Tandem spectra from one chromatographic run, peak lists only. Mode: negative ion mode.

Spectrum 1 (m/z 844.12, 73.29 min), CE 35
593.13 : 10000

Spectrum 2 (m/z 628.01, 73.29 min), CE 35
377.04 : 10000

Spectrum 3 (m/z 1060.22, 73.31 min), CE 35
809.24 : 10000

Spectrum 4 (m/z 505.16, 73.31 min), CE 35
497.17 : 2778 | 470.32 : 1970 | 469.23 : 6875 | 468.26 : 8477 | 462.05 : 1412 | 460.95 : 2874 | 459.32 : 2427 | 458.33 : 1919 | 277.49 : 1875 | 266.25 : 1738 | 253.11 : 5327 | 252.18 : 10000 | 251.15 : 5981 | 159.86 : 1597

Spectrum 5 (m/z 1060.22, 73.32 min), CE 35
810.27 : 10000 | 809.27 : 8159

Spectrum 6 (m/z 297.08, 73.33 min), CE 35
297.23 : 2048 | 281.16 : 2195 | 279.12 : 5210 | 261.79 : 8462 | 261.00 : 555 | 253.38 : 10000 | 251.10 : 2559 | 241.20 : 569 | 239.09 : 540 | 226.90 : 1813 | 225.34 : 1091 | 209.09 : 1071 | 183.08 : 2166 | 127.01 : 727

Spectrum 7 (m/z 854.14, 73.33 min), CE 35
809.36 : 10000 | 603.25 : 4924 | 602.63 : 906 | 559.22 : 2505 | 558.20 : 3540

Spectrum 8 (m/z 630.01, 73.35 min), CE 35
379.01 : 10000 | 378.03 : 3733 | 377.03 : 3130

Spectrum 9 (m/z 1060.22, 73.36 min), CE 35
809.26 : 10000

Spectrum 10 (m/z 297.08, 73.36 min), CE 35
297.11 : 1248 | 281.28 : 1677 | 279.26 : 6655 | 262.05 : 10000 | 261.37 : 2229 | 253.20 : 6763 | 252.25 : 2097 | 251.36 : 3711 | 235.28 : 1562 | 221.46 : 1538 | 209.00 : 2510 | 197.95 : 1464 | 183.10 : 3008 | 167.00 : 1188

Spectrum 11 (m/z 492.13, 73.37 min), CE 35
456.28 : 10000 | 455.28 : 4270 | 454.23 : 4568 | 446.17 : 418

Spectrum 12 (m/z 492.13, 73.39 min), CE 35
456.26 : 10000 | 455.38 : 5322 | 454.23 : 4717 | 446.09 : 580 | 445.39 : 891

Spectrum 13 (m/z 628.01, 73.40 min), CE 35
379.03 : 10000 | 378.15 : 4526 | 377.02 : 3218

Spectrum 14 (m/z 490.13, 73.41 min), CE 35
454.22 : 10000

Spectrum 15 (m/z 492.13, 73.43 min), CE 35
456.23 : 10000 | 455.24 : 3528 | 454.21 : 3975 | 445.35 : 663

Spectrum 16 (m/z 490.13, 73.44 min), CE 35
454.21 : 10000

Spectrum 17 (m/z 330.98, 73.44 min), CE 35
313.26 : 10000 | 285.23 : 1487 | 234.92 : 475

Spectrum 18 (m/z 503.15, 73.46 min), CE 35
484.97 : 1102 | 466.75 : 589 | 459.02 : 750 | 457.36 : 659 | 456.62 : 1002 | 251.07 : 10000

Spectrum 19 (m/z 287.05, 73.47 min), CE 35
268.99 : 505 | 251.09 : 10000

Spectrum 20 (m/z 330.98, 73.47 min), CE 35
313.19 : 10000 | 285.12 : 1154 | 269.34 : 433 | 181.08 : 1007

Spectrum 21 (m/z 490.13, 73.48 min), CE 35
454.37 : 10000 | 453.75 : 785

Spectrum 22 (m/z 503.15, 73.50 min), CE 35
466.93 : 518 | 457.21 : 1477 | 456.01 : 831 | 355.10 : 559 | 251.07 : 10000

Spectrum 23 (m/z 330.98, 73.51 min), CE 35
331.14 : 821 | 313.29 : 10000 | 285.13 : 2988 | 269.18 : 687 | 235.01 : 1494 | 188.86 : 580 | 181.07 : 1702

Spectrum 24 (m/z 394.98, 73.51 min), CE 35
331.03 : 10000

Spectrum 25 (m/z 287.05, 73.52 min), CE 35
269.16 : 410 | 251.10 : 10000

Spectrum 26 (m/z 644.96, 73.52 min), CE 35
581.05 : 10000

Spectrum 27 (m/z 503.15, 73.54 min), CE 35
485.14 : 2450 | 480.20 : 489 | 468.20 : 779 | 459.18 : 782 | 457.00 : 1334 | 446.31 : 613 | 439.00 : 607 | 411.55 : 611 | 357.23 : 856 | 356.09 : 1191 | 297.07 : 453 | 251.10 : 10000

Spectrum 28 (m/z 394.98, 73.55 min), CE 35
331.03 : 10000

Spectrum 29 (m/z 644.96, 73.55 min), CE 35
581.15 : 10000

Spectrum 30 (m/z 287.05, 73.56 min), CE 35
269.10 : 1190 | 251.13 : 10000 | 242.99 : 583

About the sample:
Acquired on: LTQ-FT (Thermo Fisher Scientific)
This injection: blank injection
Title: LC-MS analysis of parsley
Accession: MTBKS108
